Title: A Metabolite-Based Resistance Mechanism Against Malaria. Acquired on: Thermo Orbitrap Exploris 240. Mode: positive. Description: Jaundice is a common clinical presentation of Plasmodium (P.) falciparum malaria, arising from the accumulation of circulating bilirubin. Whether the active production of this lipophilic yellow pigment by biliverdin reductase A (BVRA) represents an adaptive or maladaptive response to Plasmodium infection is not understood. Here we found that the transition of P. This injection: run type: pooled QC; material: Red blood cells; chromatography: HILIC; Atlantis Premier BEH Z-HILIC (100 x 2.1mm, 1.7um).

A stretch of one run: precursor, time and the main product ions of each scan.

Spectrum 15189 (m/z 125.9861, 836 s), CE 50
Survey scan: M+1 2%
108.0444 = 100% | 84.9597 = 99% | 87.1727 = 49% | 56.8290 = 47% | 56.3801 = 42%

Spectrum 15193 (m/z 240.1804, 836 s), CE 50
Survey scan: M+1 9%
73.0643 = 100% | 58.3475 = 95% | 79.1054 = 88% | 121.0265 = 86% | 66.3147 = 84%

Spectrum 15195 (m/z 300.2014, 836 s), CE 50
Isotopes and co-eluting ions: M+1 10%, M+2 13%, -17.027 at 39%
179.8203 = 100% | 176.2392 = 100% | 126.4336 = 85%

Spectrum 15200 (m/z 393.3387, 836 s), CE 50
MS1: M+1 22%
322.2517 = 100% | 63.5255 = 20% | 165.6299 = 20% | 84.7860 = 19% | 178.2889 = 19%

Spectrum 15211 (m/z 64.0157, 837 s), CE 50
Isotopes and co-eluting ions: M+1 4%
52.6412 = 100% | 62.2115 = 100% | 53.3236 = 98% | 49.7925 = 92% | 49.7332 = 91% | 41.7185 = 91% | 41.9405 = 86% | 43.1597 = 85% | 54.5714 = 82% | 58.1583 = 82% | 44.9587 = 80% | 41.1684 = 80% | 54.5147 = 79% | 41.2464 = 79% | 55.7539 = 78% | 60.1727 = 78% | 41.9024 = 76% | 44.9991 = 72% | 58.0373 = 68%

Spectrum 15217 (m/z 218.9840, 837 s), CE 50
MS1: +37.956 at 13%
161.4110 = 100% | 53.1111 = 92% | 75.6221 = 84% | 113.1167 = 79%

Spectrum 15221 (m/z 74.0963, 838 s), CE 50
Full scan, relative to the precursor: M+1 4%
74.0964 = 100% | 46.0651 = 11%

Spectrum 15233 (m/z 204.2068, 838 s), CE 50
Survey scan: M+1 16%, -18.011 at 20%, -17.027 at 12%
86.0965 = 100% | 101.2417 = 47% | 54.5135 = 44% | 110.6900 = 39%

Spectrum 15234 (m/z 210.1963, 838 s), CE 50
155.9240 = 100% | 154.8991 = 97% | 115.8728 = 97% | 197.8913 = 92% | 48.9900 = 91% | 160.8532 = 91% | 175.0871 = 89% | 95.9089 = 88% | 93.9647 = 87% | 64.9640 = 84% | 150.0621 = 83% | 129.9897 = 83% | 142.9382 = 82% | 139.1238 = 80% | 104.0238 = 80% | 64.0390 = 80% | 110.9966 = 76% | 184.8199 = 75%

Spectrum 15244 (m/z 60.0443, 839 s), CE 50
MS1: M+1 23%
60.0443 = 100% | 43.0178 = 33% | 42.0337 = 2%

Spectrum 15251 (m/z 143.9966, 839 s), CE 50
72.0807 = 100% | 125.7872 = 34% | 83.8136 = 32% | 59.6965 = 31% | 41.4468 = 30%

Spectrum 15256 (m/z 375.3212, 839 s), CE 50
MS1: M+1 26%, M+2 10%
168.8358 = 100% | 238.9628 = 90% | 87.3165 = 87% | 206.2082 = 85%

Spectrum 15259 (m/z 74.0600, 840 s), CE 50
46.0651 = 100% | 74.0602 = 9%

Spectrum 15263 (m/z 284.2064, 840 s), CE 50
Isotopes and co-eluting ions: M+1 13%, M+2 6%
170.7840 = 100% | 91.4904 = 91%

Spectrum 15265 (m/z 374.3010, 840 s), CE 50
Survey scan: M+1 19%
343.6743 = 100% | 88.1350 = 80% | 65.3808 = 79%

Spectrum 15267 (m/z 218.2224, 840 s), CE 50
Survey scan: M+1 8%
86.0965 = 100% | 166.5139 = 56% | 56.3003 = 56% | 55.5400 = 56% | 62.1390 = 54% | 142.5594 = 54%

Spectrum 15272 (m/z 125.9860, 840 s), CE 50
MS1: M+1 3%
108.0450 = 100% | 84.9596 = 71% | 81.0447 = 70% | 73.9753 = 67% | 115.0382 = 64%

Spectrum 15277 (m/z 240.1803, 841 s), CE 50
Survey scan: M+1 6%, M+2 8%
51.4165 = 100% | 90.3765 = 97%

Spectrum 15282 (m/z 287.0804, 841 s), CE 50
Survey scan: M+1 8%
177.0686 = 100% | 180.0806 = 61% | 97.0051 = 42% | 184.0720 = 37% | 65.0535 = 36% | 67.8896 = 35%

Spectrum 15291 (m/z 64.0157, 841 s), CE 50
49.2883 = 100% | 56.0647 = 97% | 52.4005 = 92% | 52.6802 = 91% | 58.3487 = 89% | 58.2161 = 87% | 44.4056 = 85% | 41.2138 = 82% | 46.5882 = 82% | 60.7331 = 80% | 43.9587 = 79% | 48.3146 = 75% | 42.9572 = 74% | 50.3099 = 74% | 53.0562 = 74% | 41.4409 = 73% | 46.5777 = 72% | 55.0847 = 71%

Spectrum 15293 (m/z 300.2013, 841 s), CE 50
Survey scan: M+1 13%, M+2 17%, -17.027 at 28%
87.7772 = 100% | 97.1213 = 93% | 53.9298 = 92% | 180.4079 = 87% | 74.8379 = 87% | 119.6349 = 86% | 126.6554 = 85% | 55.5765 = 71%

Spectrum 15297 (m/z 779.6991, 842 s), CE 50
607.8568 = 100%

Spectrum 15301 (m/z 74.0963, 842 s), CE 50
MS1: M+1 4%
74.0964 = 100% | 46.0651 = 10%

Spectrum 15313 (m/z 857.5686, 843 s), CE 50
3180.5488 = 100% | 3065.1946 = 92% | 897.0617 = 86%

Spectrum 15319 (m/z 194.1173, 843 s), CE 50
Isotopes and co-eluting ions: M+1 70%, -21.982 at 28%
135.0441 = 100% | 194.1172 = 50% | 107.0492 = 32% | 58.0651 = 32% | 54.9409 = 6%

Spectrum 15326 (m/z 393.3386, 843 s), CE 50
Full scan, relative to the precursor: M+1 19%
322.2523 = 100% | 62.2741 = 46% | 271.9485 = 34% | 78.0356 = 33%

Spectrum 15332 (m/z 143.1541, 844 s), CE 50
100.1125 = 100%

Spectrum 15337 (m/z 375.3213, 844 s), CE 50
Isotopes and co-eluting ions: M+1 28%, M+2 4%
77.7013 = 100% | 107.4287 = 100% | 89.7826 = 93% | 180.4016 = 92% | 99.5649 = 91% | 54.6983 = 90% | 255.0682 = 89%

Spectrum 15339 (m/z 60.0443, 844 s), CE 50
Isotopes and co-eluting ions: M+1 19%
60.0443 = 100% | 43.0178 = 39% | 42.0337 = 2%

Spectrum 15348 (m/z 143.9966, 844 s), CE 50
72.0808 = 100% | 48.2555 = 32% | 83.4096 = 30% | 117.4452 = 28%

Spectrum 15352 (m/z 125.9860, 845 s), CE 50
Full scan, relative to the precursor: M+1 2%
108.0442 = 100% | 95.0109 = 60% | 94.9978 = 54%

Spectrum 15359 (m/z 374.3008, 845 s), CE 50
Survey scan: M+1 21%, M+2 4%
240.8585 = 100% | 142.0722 = 97% | 144.1728 = 84% | 78.9344 = 78%

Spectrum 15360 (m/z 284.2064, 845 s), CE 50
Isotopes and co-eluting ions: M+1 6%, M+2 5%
60.0602 = 100% | 164.3048 = 88% | 74.2017 = 88%

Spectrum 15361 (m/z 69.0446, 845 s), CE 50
69.0446 = 100% | 53.7016 = 12% | 44.6674 = 11% | 51.1772 = 10%

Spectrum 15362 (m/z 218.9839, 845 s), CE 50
136.1926 = 100% | 48.8531 = 100%

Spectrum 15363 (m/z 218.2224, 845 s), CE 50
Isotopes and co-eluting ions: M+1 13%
86.0961 = 100% | 68.8806 = 45% | 102.9734 = 43% | 50.0179 = 42%

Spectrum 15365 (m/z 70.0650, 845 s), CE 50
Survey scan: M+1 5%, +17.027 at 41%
70.0651 = 100% | 63.4185 = 15%

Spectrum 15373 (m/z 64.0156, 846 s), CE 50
45.9981 = 100% | 45.0263 = 92% | 40.4030 = 86%

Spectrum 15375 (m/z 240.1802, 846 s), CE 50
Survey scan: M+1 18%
84.2494 = 100% | 120.4596 = 82% | 57.7177 = 76% | 62.9305 = 75% | 96.3678 = 75% | 111.6538 = 74% | 77.3291 = 74% | 94.5278 = 73% | 143.2056 = 73% | 74.8186 = 72%

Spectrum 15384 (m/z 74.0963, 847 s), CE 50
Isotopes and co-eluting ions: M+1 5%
74.0963 = 100% | 46.0650 = 10%

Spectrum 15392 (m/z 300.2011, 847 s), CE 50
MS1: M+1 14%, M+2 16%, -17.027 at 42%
86.5580 = 100% | 54.7571 = 97% | 201.6539 = 96% | 59.3329 = 96% | 63.3125 = 94% | 94.5455 = 93% | 151.3948 = 92% | 89.6732 = 89% | 105.3139 = 87% | 115.1774 = 84% | 80.2483 = 83%

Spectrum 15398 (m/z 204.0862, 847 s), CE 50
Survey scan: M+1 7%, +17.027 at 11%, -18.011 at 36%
94.1027 = 100% | 65.5415 = 99% | 68.2065 = 94% | 68.2018 = 90% | 60.9003 = 79%

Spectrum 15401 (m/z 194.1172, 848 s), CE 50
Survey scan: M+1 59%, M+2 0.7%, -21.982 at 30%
135.0439 = 100% | 194.1171 = 55% | 58.0652 = 30% | 107.0493 = 26%

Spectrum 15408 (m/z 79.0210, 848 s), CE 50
79.0210 = 100% | 63.9979 = 19%

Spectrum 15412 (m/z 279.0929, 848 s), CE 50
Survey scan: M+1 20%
279.0950 = 100% | 77.5343 = 67% | 55.2318 = 63% | 96.1778 = 61% | 163.0652 = 59% | 246.5130 = 59% | 90.9297 = 54% | 94.8157 = 54% | 100.2731 = 53% | 103.5590 = 53%

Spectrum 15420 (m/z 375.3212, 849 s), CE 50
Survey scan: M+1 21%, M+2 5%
92.7524 = 100% | 95.0787 = 88%

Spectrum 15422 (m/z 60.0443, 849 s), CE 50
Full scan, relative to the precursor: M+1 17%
60.0443 = 100% | 43.0178 = 36% | 42.0337 = 2%

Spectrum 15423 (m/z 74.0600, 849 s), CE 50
46.0650 = 100% | 74.0604 = 7%

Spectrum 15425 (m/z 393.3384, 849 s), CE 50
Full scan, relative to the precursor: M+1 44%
322.2526 = 100% | 251.1663 = 34% | 148.5351 = 31% | 61.1164 = 29% | 248.7543 = 27% | 68.3192 = 26% | 130.2784 = 25% | 54.5989 = 23%

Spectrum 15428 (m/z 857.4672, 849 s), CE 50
2628.4390 = 100% | 2803.7498 = 79%

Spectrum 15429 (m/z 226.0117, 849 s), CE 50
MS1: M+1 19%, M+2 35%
119.0466 = 100% | 188.9135 = 96% | 65.0681 = 94% | 81.9364 = 91%
